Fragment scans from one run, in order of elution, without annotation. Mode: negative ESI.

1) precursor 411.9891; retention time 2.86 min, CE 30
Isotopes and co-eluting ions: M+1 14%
324.0105(999)
323.0003(573)
411.9938(275)
204.9608(221)

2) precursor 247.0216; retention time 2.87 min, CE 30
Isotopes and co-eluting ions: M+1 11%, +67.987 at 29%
135.0449(999)
134.0362(132)
107.0512(56)
106.0420(36)

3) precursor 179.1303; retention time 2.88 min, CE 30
135.0448(999)
134.0369(988)
107.0499(136)
117.0340(65)
108.0209(51)
106.0418(41)
135.1192(36)

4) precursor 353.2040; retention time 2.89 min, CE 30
191.0560(999)
135.0447(78)
173.0447(59)
127.0393(42)

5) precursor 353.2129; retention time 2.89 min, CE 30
191.0560(999)
135.0446(70)
173.0454(53)
127.0390(40)

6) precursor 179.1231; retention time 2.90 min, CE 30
135.0449(999)
134.0370(948)
107.0499(118)
117.0337(80)
106.0414(46)
108.0216(42)

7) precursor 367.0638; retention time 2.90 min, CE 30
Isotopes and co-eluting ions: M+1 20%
279.0826(999)
323.0736(506)
367.0634(316)
322.9780(111)

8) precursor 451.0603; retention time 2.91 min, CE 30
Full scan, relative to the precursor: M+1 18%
191.0555(999)

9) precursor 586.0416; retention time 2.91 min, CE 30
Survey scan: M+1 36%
424.0086(999)
393.9797(357)
291.9692(324)
411.9897(309)
378.0058(237)
292.9735(166)
395.9985(132)

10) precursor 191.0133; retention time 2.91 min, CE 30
109.0293(999)

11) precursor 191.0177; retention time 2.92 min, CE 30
109.0299(999)

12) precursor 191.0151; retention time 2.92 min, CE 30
108.0212(999)
127.0386(766)

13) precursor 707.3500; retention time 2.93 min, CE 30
191.0559(999)
353.0879(390)
173.0452(121)
179.0345(100)

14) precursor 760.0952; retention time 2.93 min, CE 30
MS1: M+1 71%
553.0676(999)
407.0090(929)
760.1000(859)
408.0139(836)
598.0598(628)

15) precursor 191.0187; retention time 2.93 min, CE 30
109.0282(999)

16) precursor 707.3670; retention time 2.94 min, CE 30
191.0559(999)
353.0880(369)
173.0455(122)
179.0345(99)

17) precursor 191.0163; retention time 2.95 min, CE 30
109.0289(999)
108.0191(421)

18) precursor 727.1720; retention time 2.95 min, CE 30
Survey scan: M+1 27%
191.0565(999)
353.0855(493)
375.0714(342)

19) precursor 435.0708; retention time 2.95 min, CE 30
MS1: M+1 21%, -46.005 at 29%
191.0558(999)
179.0358(119)
173.0440(64)

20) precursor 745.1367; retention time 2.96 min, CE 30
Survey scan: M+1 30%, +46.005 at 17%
391.0428(999)
745.1306(95)
353.0893(87)
375.0724(83)
391.4565(64)

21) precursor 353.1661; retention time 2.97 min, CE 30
191.0558(999)
135.0446(110)
173.0451(70)
127.0395(36)
179.0346(33)

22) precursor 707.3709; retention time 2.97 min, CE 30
191.0559(999)
353.0883(384)
173.0453(144)
179.0349(104)

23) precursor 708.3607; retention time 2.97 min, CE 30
191.0559(999)
192.0592(297)
353.0883(250)
354.0918(249)
173.0451(144)
179.0350(70)
174.0487(45)
180.0384(43)
191.1518(31)
191.1335(30)

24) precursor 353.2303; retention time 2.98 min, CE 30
191.0559(999)
135.0448(99)
173.0456(70)
179.0345(39)
127.0395(38)

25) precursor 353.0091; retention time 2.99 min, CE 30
191.0559(999)
135.0448(111)
173.0452(74)
127.0395(38)
179.0346(34)

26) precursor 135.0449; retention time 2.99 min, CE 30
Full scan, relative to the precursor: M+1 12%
135.0453(999)
108.0225(688)

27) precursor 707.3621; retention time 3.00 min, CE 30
191.0559(999)
353.0883(381)
173.0452(151)
179.0345(94)

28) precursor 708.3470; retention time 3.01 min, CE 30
191.0558(999)
192.0593(311)
354.0913(283)
353.0881(255)
173.0448(138)
179.0346(88)
174.0482(56)
180.0385(39)

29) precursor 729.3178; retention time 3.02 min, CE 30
375.0699(999)
191.0559(40)

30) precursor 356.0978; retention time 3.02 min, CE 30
193.0603(999)
192.0595(623)
194.0646(556)
191.0560(370)

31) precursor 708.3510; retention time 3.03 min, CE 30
191.0559(999)
192.0595(290)
354.0913(273)
353.0888(260)
173.0450(134)
179.0345(119)
174.0483(43)
180.0378(35)
191.1353(32)

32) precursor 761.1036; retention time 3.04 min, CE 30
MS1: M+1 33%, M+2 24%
407.0060(999)
761.0923(209)
599.0714(158)

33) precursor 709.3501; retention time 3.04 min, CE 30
191.0558(999)
192.0591(418)
355.0938(247)
193.0605(247)
353.0882(236)
354.0920(230)
173.0450(181)
179.0341(93)
174.0467(47)
175.0485(47)

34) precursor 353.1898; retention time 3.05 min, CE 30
191.0558(999)
135.0447(106)
173.0452(74)
179.0347(38)
127.0397(35)

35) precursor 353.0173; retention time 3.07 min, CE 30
191.0558(999)
135.0446(113)
173.0450(71)
179.0347(37)
127.0396(36)

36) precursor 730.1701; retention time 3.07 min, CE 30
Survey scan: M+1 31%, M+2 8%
376.0730(999)
375.0704(843)
191.0561(54)
376.1847(35)
730.1638(35)
179.0324(33)

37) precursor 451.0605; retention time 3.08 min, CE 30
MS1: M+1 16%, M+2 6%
191.0559(999)
173.0455(60)

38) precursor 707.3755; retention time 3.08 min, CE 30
191.0559(999)
353.0881(342)
173.0452(122)
179.0346(90)

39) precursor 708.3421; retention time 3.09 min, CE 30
191.0559(999)
353.0877(276)
354.0916(273)
192.0596(271)
173.0452(143)
179.0349(89)
174.0490(42)
180.0377(37)

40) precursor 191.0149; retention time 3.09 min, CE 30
108.0206(999)
127.0401(893)
109.0292(775)
111.0448(350)

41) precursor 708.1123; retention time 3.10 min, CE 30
191.0559(999)
192.0595(307)
353.0883(252)
354.0913(245)
173.0452(140)
179.0347(97)
180.0381(38)
174.0486(38)

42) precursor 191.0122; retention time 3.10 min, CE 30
109.0290(999)
108.0221(570)
127.0397(567)
111.0451(383)

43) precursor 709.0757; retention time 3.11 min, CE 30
191.0559(999)
192.0596(400)
193.0609(230)
355.0937(226)
353.0880(223)
354.0919(222)
173.0449(154)
179.0349(108)
180.0371(44)
174.0480(44)

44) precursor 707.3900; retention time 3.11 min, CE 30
191.0559(999)
353.0882(347)
173.0454(141)
179.0348(104)

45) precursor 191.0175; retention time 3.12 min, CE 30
108.0205(999)
109.0295(885)
111.0438(675)

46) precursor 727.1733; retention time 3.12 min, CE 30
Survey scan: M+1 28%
191.0556(999)
353.0892(348)
375.0727(48)

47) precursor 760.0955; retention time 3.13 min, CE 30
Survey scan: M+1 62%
407.0074(999)
598.0637(928)
408.0146(731)
760.0941(677)
553.0636(657)
425.0172(269)
552.0587(185)
364.0215(174)
436.0316(165)
406.0051(129)

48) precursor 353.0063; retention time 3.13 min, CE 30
191.0559(999)
135.0447(111)
173.0453(70)
179.0347(35)
127.0397(33)

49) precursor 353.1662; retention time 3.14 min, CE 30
191.0559(999)
135.0448(124)
173.0453(80)
179.0345(40)
127.0394(35)

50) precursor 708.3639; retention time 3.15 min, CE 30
191.0559(999)
192.0592(281)
354.0915(243)
353.0878(241)
173.0453(130)
179.0347(90)
174.0487(45)
180.0378(33)

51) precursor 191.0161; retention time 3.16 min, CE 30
109.0293(999)
108.0210(787)
127.0395(661)

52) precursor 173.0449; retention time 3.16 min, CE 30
169.4176(999)

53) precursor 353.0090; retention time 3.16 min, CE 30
191.0559(999)
135.0446(128)
173.0453(84)
179.0345(42)
127.0396(41)

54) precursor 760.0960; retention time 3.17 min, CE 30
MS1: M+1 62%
598.0649(999)
407.0076(851)
760.0984(811)
408.0149(557)
553.0635(444)
362.0077(152)
250.9642(126)
304.9963(100)
554.0711(99)
233.9652(66)

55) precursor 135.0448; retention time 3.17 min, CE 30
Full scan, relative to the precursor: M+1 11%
134.0383(999)

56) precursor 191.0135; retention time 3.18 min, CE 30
109.0288(999)
127.0397(767)
108.0212(680)
111.0442(424)
173.0440(333)

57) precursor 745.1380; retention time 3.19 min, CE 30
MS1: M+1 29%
391.0446(999)
191.0556(72)
391.1851(55)

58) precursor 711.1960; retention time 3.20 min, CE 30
191.0568(999)
193.0604(829)
192.0612(464)
355.0952(384)
354.0940(363)
175.0523(338)
353.0869(262)

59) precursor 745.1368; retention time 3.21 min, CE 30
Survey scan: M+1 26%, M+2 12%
391.0439(999)
191.0567(102)
375.0729(86)

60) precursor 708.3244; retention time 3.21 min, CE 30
191.0558(999)
354.0912(305)
353.0880(285)
192.0592(280)
173.0452(176)
179.0345(115)
174.0486(57)
180.0382(42)

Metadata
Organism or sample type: Ipomoea batatas
Acquired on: Shimadzu LCMS-9030
This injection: strain: Jane; extract: 80% methanol; material: leaves; method: reversed-phase C18, negative mode, Shimadzu LCMS-9030 qTOF; number: 2
Dataset: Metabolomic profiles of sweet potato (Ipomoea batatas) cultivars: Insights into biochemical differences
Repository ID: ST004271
